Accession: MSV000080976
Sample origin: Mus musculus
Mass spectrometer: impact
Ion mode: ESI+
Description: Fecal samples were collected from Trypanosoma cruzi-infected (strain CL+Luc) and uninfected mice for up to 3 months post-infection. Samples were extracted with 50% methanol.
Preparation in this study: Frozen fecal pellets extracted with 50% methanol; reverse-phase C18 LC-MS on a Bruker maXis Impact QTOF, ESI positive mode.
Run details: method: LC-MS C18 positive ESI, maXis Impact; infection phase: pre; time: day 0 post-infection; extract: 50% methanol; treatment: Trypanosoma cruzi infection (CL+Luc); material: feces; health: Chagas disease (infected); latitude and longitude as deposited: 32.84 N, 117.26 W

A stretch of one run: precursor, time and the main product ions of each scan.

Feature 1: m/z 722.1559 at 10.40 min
Product m/z   Abund [%]
-----------------------
    117.095         9.0
    389.250        10.0
    432.270         9.3
    447.293         9.9
    461.291         9.3
    490.312         9.0
    496.332         7.6
    505.334         8.1
    563.378         7.6
    722.156       100.0

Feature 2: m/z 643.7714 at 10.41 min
Product m/z   Abund [%]
-----------------------
    389.252         7.7
    433.277         7.3
    447.292         7.5
    460.304         6.2
    505.331         6.3
    563.376         6.6
    640.927        10.4
    641.186        12.0
    641.435        13.5
    643.772       100.0

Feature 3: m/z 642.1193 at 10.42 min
Product m/z   Abund [%]
-----------------------
    117.095        70.9
    389.252        50.4
    402.258        47.5
    433.279        44.8
    447.293        64.8
    467.313        46.1
    505.335        67.0
    563.377        57.0
    621.419        69.5
    640.409       100.0

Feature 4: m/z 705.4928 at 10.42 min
Product m/z   Abund [%]
-----------------------
    117.095       100.0
    157.126        65.8
    175.137        88.8
    389.251        54.0
    439.280        57.7
    447.293        90.7
    505.337        70.0
    563.377        54.1
    702.139        50.8
    702.476        52.8

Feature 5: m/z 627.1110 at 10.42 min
Product m/z   Abund [%]
-----------------------
    117.095        44.8
    186.128        51.2
    380.248        41.8
    389.254        83.4
    438.290        50.0
    447.294       100.0
    467.309        43.2
    505.335        76.0
    563.373        87.6
    621.418        75.0

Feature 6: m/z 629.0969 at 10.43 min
Product m/z   Abund [%]
-----------------------
    175.135         5.8
    380.250         5.8
    389.253        11.4
    409.268         6.9
    447.293         9.9
    467.312         5.2
    505.336         7.4
    563.374         7.4
    621.415         7.6
    629.097       100.0

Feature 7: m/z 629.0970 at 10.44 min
Product m/z   Abund [%]
-----------------------
    117.095         8.5
    313.202         5.4
    389.252         9.7
    409.268         8.3
    438.293         8.5
    447.293        10.3
    505.335         8.6
    563.378         8.2
    621.422         8.4
    629.096       100.0

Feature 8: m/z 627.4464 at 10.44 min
Product m/z   Abund [%]
-----------------------
    117.095        65.5
    331.212        42.7
    380.248        45.5
    389.252       100.0
    409.267        52.3
    447.294        81.0
    467.314        47.5
    505.334        93.8
    563.378        63.8
    621.419        94.1

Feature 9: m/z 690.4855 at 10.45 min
Product m/z   Abund [%]
-----------------------
    117.095        32.1
    175.136        38.1
    389.255        27.5
    447.296        33.3
    504.326        21.9
    505.335        26.6
    563.376        23.8
    688.465        81.1
    688.719       100.0
    688.965        80.7

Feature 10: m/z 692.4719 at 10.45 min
Product m/z   Abund [%]
-----------------------
    117.095         7.1
    389.252         7.0
    417.268         7.5
    447.295         7.9
    505.334         9.2
    679.462         6.8
    688.966         8.5
    689.217         9.5
    689.467         5.7
    692.470       100.0

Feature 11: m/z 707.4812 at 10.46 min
Product m/z   Abund [%]
-----------------------
    117.095        11.2
    175.136         9.5
    389.253        10.0
    447.292        12.5
    468.302         8.7
    505.332        12.4
    563.379        11.3
    621.416         8.9
    679.456        10.8
    707.481       100.0

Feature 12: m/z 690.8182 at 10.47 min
Product m/z   Abund [%]
-----------------------
    117.095        64.9
    175.135        32.7
    389.252        33.6
    447.294        38.0
    505.335        36.1
    679.459        37.9
    688.466        70.8
    688.713        98.4
    688.965       100.0
    689.217        55.9

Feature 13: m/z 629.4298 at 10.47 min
Product m/z   Abund [%]
-----------------------
    117.095         8.2
    389.251        13.0
    409.268         9.7
    438.289         9.3
    447.293        16.4
    467.309         8.1
    505.336        14.7
    563.378        11.9
    621.418        14.2
    629.429       100.0

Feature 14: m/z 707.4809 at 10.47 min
Product m/z   Abund [%]
-----------------------
    117.095        16.1
    389.253         8.6
    409.268        12.4
    447.291        13.3
    467.308         8.4
    497.319        10.8
    505.335        11.8
    563.380         8.9
    621.412         8.6
    707.481       100.0

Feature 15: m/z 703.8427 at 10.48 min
Product m/z   Abund [%]
-----------------------
    117.094        79.6
    175.137        58.7
    389.251        58.7
    410.259        49.0
    447.290        72.3
    468.299        54.6
    679.459        57.7
    701.465        91.7
    701.802       100.0
    702.136        73.8

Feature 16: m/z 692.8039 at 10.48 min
Product m/z   Abund [%]
-----------------------
    117.095         9.1
    380.246         7.9
    389.251        11.4
    417.266         7.9
    446.286         9.2
    447.292         9.4
    505.335         7.7
    563.380         8.7
    679.462         9.5
    692.803       100.0

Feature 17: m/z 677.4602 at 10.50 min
Product m/z   Abund [%]
-----------------------
    117.095        13.6
    389.253         8.7
    424.275         9.2
    447.292        11.5
    505.334         8.7
    563.377         7.9
    621.417         9.5
    675.195         7.8
    675.447        11.8
    677.459       100.0

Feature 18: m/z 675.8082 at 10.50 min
Product m/z   Abund [%]
-----------------------
    117.095       100.0
    157.126        59.4
    175.137        75.2
    389.254        64.9
    409.266        64.6
    447.293        96.9
    477.302        79.6
    505.336        74.5
    563.376        63.6
    651.422        59.4

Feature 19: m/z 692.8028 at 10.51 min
Product m/z   Abund [%]
-----------------------
     99.084         8.9
    117.095         9.1
    389.252         8.2
    446.285         8.6
    447.291        11.3
    505.332         9.2
    563.378         8.9
    621.418         8.9
    679.461        12.0
    692.805       100.0

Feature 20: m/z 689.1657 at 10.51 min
Product m/z   Abund [%]
-----------------------
    117.095       100.0
    175.136        78.4
    389.250        65.6
    417.264        60.0
    447.290        84.5
    504.326        65.5
    505.336        64.5
    621.417        63.8
    679.460        62.0
    687.124        65.0

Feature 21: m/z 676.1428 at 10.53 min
Product m/z   Abund [%]
-----------------------
     99.085        60.6
    117.095       100.0
    175.136        82.5
    389.253        75.7
    395.253        61.7
    438.287        64.3
    447.294        95.8
    505.331        61.6
    563.378        93.5
    621.417        66.9

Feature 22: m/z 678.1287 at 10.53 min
Product m/z   Abund [%]
-----------------------
    117.095        13.1
    389.252        11.4
    409.268        12.4
    424.271        12.7
    447.295        16.0
    453.296        10.4
    505.335        12.7
    563.380        11.6
    621.422        12.2
    678.130       100.0

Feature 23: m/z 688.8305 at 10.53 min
Product m/z   Abund [%]
-----------------------
    117.095       100.0
    157.125        60.5
    175.135        69.2
    389.252        61.5
    446.285        75.8
    447.293        89.2
    505.336        74.2
    563.376        63.1
    686.791        88.1
    687.126        81.6

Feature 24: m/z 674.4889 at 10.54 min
Product m/z   Abund [%]
-----------------------
    117.095        78.1
    175.135        75.4
    361.219        72.3
    380.246        86.7
    389.252        93.1
    409.270        79.9
    447.291        98.6
    505.334       100.0
    563.375        79.9
    651.429        89.7

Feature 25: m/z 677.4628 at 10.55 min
Product m/z   Abund [%]
-----------------------
    117.095        11.6
    175.136         7.3
    389.253         6.3
    447.297         9.5
    467.310         6.3
    477.304         6.9
    505.334         8.1
    563.378         7.8
    621.417         7.1
    677.462       100.0

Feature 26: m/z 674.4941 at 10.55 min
Product m/z   Abund [%]
-----------------------
    117.094        73.4
    175.135        74.5
    395.254        55.2
    447.294       100.0
    453.295        55.6
    467.309        67.7
    477.308        57.0
    505.334        80.1
    621.417        68.0
    651.429        57.2

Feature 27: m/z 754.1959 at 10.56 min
Product m/z   Abund [%]
-----------------------
    117.095       100.0
    133.090        43.2
    157.125        40.3
    175.136        72.5
    389.253        36.8
    447.294        42.7
    621.412        36.9
    737.510        44.5
    750.506        44.1
    750.838        60.8

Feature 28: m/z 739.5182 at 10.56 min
Product m/z   Abund [%]
-----------------------
     99.085        25.0
    117.095        62.0
    157.126        25.9
    175.137        32.4
    505.336        25.5
    725.463        26.3
    736.156        25.5
    736.253        38.3
    736.497       100.0
    737.501        37.1

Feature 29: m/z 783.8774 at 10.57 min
Product m/z   Abund [%]
-----------------------
    117.095        17.1
    409.268        14.2
    438.290        18.8
    447.295        15.8
    467.313        17.7
    496.333        16.2
    505.336        13.4
    525.356        13.2
    554.374        13.6
    783.878       100.0

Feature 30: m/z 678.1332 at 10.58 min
Product m/z   Abund [%]
-----------------------
    117.096        15.5
    380.248         9.8
    389.253         9.3
    409.271         9.6
    424.276        11.3
    438.293         8.7
    447.296        15.8
    482.316         9.7
    505.336         9.8
    678.131       100.0
